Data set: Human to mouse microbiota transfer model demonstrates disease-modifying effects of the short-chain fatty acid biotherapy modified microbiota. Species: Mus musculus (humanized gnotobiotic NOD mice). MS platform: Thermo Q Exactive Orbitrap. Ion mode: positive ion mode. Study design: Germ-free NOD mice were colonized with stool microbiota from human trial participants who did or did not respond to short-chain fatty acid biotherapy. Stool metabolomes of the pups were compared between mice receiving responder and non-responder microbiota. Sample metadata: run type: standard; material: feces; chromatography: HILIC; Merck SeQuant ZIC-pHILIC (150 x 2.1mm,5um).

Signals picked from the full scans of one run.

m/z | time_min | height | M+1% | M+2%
177.055 | 3.69 | 4.2e6 | 11 | -
135.117 | 3.69 | 3.3e6 | 10 | -
249.170 | 3.69 | 9.6e5 | - | -
387.180 | 3.69 | 8.4e5 | - | -
320.244 | 3.69 | 6.8e5 | - | -
404.208 | 3.69 | 6.8e5 | - | -
159.066 | 3.69 | 6.6e5 | - | -
121.101 | 3.69 | 6.5e5 | - | -
247.227 | 3.71 | 1.9e7 | 16 | 2
264.254 | 3.71 | 1.4e7 | 15 | -
107.070 | 3.71 | 7.5e5 | - | -
233.103 | 3.71 | 5.9e5 | - | -
191.180 | 3.72 | 6.7e6 | 18 | -
149.024 | 3.72 | 5.7e6 | - | -
244.228 | 3.72 | 5.3e6 | - | -
223.097 | 3.72 | 4.1e6 | - | -
236.113 | 3.72 | 7.5e5 | - | -
309.123 | 3.72 | 6.7e5 | - | -
209.191 | 3.74 | 9.2e6 | 17 | -
153.128 | 3.74 | 4.3e6 | 12 | -
308.244 | 3.74 | 4.2e6 | 19 | -
291.217 | 3.74 | 3.9e6 | 17 | -
109.101 | 3.74 | 1.0e6 | - | -
119.086 | 3.74 | 6.1e5 | - | -
249.206 | 3.76 | 6.7e5 | - | -
276.217 | 3.77 | 3.3e6 | - | -
233.175 | 3.77 | 1.7e6 | - | -
265.155 | 3.77 | 7.0e5 | - | -
237.186 | 3.77 | 6.5e5 | - | -
222.124 | 3.79 | 2.1e6 | - | -
311.139 | 3.79 | 9.9e5 | 22 | -
272.186 | 3.79 | 9.8e5 | 19 | -
112.087 | 3.79 | 9.4e5 | - | -
245.231 | 3.79 | 8.5e5 | - | -
231.124 | 3.79 | 8.1e5 | - | -
255.159 | 3.79 | 7.2e5 | - | -
317.213 | 3.82 | 1.1e6 | - | -
151.148 | 3.82 | 1.1e6 | - | -
158.154 | 3.83 | 3.6e6 | 11 | -
183.079 | 3.83 | 1.5e6 | - | -
163.076 | 3.83 | 8.5e5 | - | -
208.109 | 3.85 | 3.4e6 | 11 | -
151.112 | 3.86 | 9.4e5 | - | -
133.101 | 3.86 | 6.0e5 | - | -
388.227 | 3.88 | 2.0e6 | 26 | -
239.128 | 3.88 | 1.0e6 | - | -
211.170 | 3.88 | 6.6e5 | - | -
316.212 | 3.90 | 3.9e6 | - | -
329.154 | 3.90 | 1.5e6 | 18 | -
229.200 | 3.91 | 1.5e6 | - | -
200.201 | 3.91 | 9.9e5 | - | -
101.096 | 3.91 | 6.1e5 | - | -
194.093 | 3.94 | 2.5e6 | - | -
224.209 | 3.94 | 6.5e5 | - | -
151.097 | 3.96 | 1.3e7 | 7 | -
228.196 | 3.96 | 1.1e7 | - | -
145.123 | 3.96 | 2.9e6 | - | -
269.100 | 3.96 | 2.8e6 | - | -
229.143 | 3.96 | 1.4e6 | - | -
174.113 | 3.96 | 8.1e5 | - | -
142.123 | 3.96 | 7.4e5 | - | -
207.159 | 3.97 | 1.9e8 | 11 | 1
224.186 | 3.97 | 9.1e7 | 11 | 1
133.086 | 3.97 | 4.2e6 | - | -
89.060 | 3.97 | 2.6e6 | - | -
214.181 | 3.97 | 9.7e5 | - | -
234.134 | 3.97 | 7.1e5 | - | -
172.170 | 3.99 | 2.3e6 | 16 | -
101.096 | 3.99 | 6.8e5 | - | -
130.087 | 4.00 | 6.5e5 | - | -
207.127 | 4.02 | 1.3e6 | - | -
207.198 | 4.02 | 9.4e5 | - | -
207.186 | 4.02 | 7.9e5 | - | -
261.127 | 4.04 | 7.0e5 | - | -
251.186 | 4.05 | 3.3e6 | 14 | -
200.165 | 4.07 | 1.0e6 | - | -
521.248 | 4.07 | 7.5e5 | - | -
302.160 | 4.07 | 7.0e5 | - | -
163.133 | 4.08 | 1.9e6 | - | -
608.386 | 4.08 | 6.5e5 | 35 | -
211.133 | 4.10 | 6.9e5 | - | -
186.149 | 4.11 | 7.2e5 | - | -
270.074 | 4.13 | 2.7e6 | 14 | 33
437.264 | 4.16 | 1.1e6 | - | -
520.334 | 4.17 | 1.1e6 | 27 | -
123.117 | 4.17 | 7.9e5 | - | -
564.360 | 4.17 | 7.9e5 | 32 | -
499.265 | 4.19 | 1.4e6 | - | -
216.196 | 4.19 | 1.0e6 | - | -
829.557 | 4.19 | 7.0e5 | - | -
456.309 | 4.20 | 7.7e5 | 42 | -
415.282 | 4.22 | 1.0e7 | 26 | -
159.066 | 4.22 | 2.7e6 | 11 | -
359.285 | 4.22 | 1.6e6 | - | -
410.384 | 4.22 | 9.7e5 | - | -
413.336 | 4.22 | 8.2e5 | - | -
237.170 | 4.22 | 6.3e5 | - | -
194.085 | 4.22 | 5.9e5 | - | -
244.191 | 4.24 | 8.0e6 | 16 | -
226.181 | 4.24 | 4.2e6 | - | -
410.283 | 4.24 | 8.9e5 | - | -
1199.871 | 4.25 | 2.0e6 | 78 | 35
476.307 | 4.25 | 1.1e6 | - | -
802.620 | 4.27 | 4.1e6 | 60 | 19
1177.888 | 4.27 | 2.2e6 | 80 | 40
183.102 | 4.27 | 1.1e6 | - | -
563.406 | 4.27 | 9.2e5 | 40 | -
169.123 | 4.27 | 8.1e5 | - | -
410.327 | 4.28 | 1.3e8 | 28 | 5
375.290 | 4.28 | 4.5e6 | 31 | 5
213.099 | 4.28 | 1.8e6 | - | -
87.400 | 4.28 | 9.9e5 | - | -
166.144 | 4.28 | 8.3e5 | - | -
865.533 | 4.28 | 7.0e5 | - | -
102.581 | 4.28 | 6.5e5 | - | -
357.279 | 4.30 | 3.6e7 | 28 | -
785.593 | 4.30 | 3.4e7 | 54 | 17
87.288 | 4.30 | 1.9e6 | - | -
393.300 | 4.30 | 9.8e5 | 36 | -
807.575 | 4.31 | 1.4e7 | 53 | 16
164.071 | 4.31 | 2.1e6 | 11 | -
339.269 | 4.31 | 1.7e6 | - | -
823.549 | 4.31 | 1.0e6 | 49 | 23
89.731 | 4.31 | 7.6e5 | - | -
149.118 | 4.33 | 3.5e6 | 8 | -
172.134 | 4.33 | 1.1e6 | - | -
892.555 | 4.33 | 1.1e6 | 60 | -
496.364 | 4.33 | 7.9e5 | - | -
410.237 | 4.33 | 6.0e5 | 35 | -
408.312 | 4.34 | 7.8e5 | 29 | -
500.264 | 4.34 | 7.5e5 | - | -
410.372 | 4.34 | 7.3e5 | - | -
432.283 | 4.40 | 1.2e6 | 27 | -
212.096 | 4.42 | 2.1e7 | - | -
388.254 | 4.42 | 1.6e6 | 18 | -
431.256 | 4.42 | 1.3e6 | - | -
214.091 | 4.42 | 1.1e6 | - | -
176.092 | 4.42 | 8.9e5 | - | -
102.091 | 4.42 | 7.1e5 | - | -
193.144 | 4.45 | 1.8e6 | - | -
343.295 | 4.45 | 7.6e5 | 25 | -
123.055 | 4.48 | 6.4e5 | - | -
245.104 | 4.50 | 5.3e6 | 15 | -
227.093 | 4.51 | 1.3e6 | 13 | -
135.102 | 4.51 | 9.9e5 | - | -
626.370 | 4.53 | 9.5e5 | - | -
212.165 | 4.54 | 9.6e5 | - | -
230.175 | 4.56 | 9.9e5 | 13 | -
344.228 | 4.57 | 1.7e6 | - | -
157.086 | 4.61 | 8.1e5 | - | -
155.107 | 4.62 | 8.9e5 | - | -
173.118 | 4.64 | 6.7e5 | - | -
300.202 | 4.76 | 4.8e6 | - | -
283.176 | 4.76 | 1.4e6 | 15 | -
112.087 | 4.91 | 1.4e6 | - | -
151.098 | 4.91 | 8.2e5 | - | -
154.098 | 4.91 | 7.7e5 | - | -
122.071 | 4.91 | 7.5e5 | - | -
191.092 | 4.94 | 1.7e7 | 9 | 2
426.322 | 4.94 | 2.4e6 | 29 | 5
159.066 | 4.94 | 1.3e6 | 8 | -
213.074 | 4.95 | 4.6e6 | 10 | -
208.119 | 4.95 | 3.5e6 | 9 | -
149.024 | 4.95 | 2.2e6 | 9 | -
182.082 | 4.95 | 1.8e6 | - | -
216.160 | 4.95 | 1.3e6 | 14 | -
198.149 | 4.95 | 1.1e6 | - | -
91.075 | 4.95 | 5.9e5 | - | -
195.066 | 4.97 | 7.0e5 | - | -
221.129 | 4.99 | 9.0e5 | - | -
239.150 | 5.00 | 2.3e7 | 11 | 2
256.176 | 5.00 | 1.5e7 | 12 | 2
261.091 | 5.00 | 4.6e6 | 12 | 5
169.086 | 5.00 | 2.8e6 | 9 | -
141.091 | 5.00 | 2.3e6 | 8 | -
167.107 | 5.00 | 1.8e6 | 11 | -
302.196 | 5.00 | 1.7e6 | 19 | -
143.107 | 5.00 | 1.6e6 | 11 | -
143.071 | 5.00 | 1.3e6 | - | -
185.118 | 5.00 | 1.1e6 | - | -
159.102 | 5.00 | 1.0e6 | - | -
187.097 | 5.00 | 9.0e5 | - | -
204.124 | 5.00 | 8.3e5 | - | -
171.102 | 5.00 | 7.8e5 | - | -
196.109 | 5.00 | 7.6e5 | - | -
121.086 | 5.00 | 7.3e5 | - | -
252.145 | 5.00 | 7.1e5 | - | -
203.049 | 5.00 | 7.0e5 | - | -
247.108 | 5.00 | 6.3e5 | - | -
251.103 | 5.02 | 1.5e7 | 13 | 1
599.402 | 5.02 | 4.3e6 | 34 | 7
223.108 | 5.02 | 3.6e6 | 11 | 10
233.093 | 5.02 | 1.9e6 | 13 | -
273.085 | 5.02 | 1.9e6 | 12 | -
283.086 | 5.02 | 1.8e6 | 13 | -
165.055 | 5.02 | 1.5e6 | 10 | -
217.107 | 5.02 | 1.3e6 | - | -
372.250 | 5.02 | 1.0e6 | - | -
300.706 | 5.02 | 1.0e6 | - | -
184.134 | 5.02 | 8.4e5 | - | -
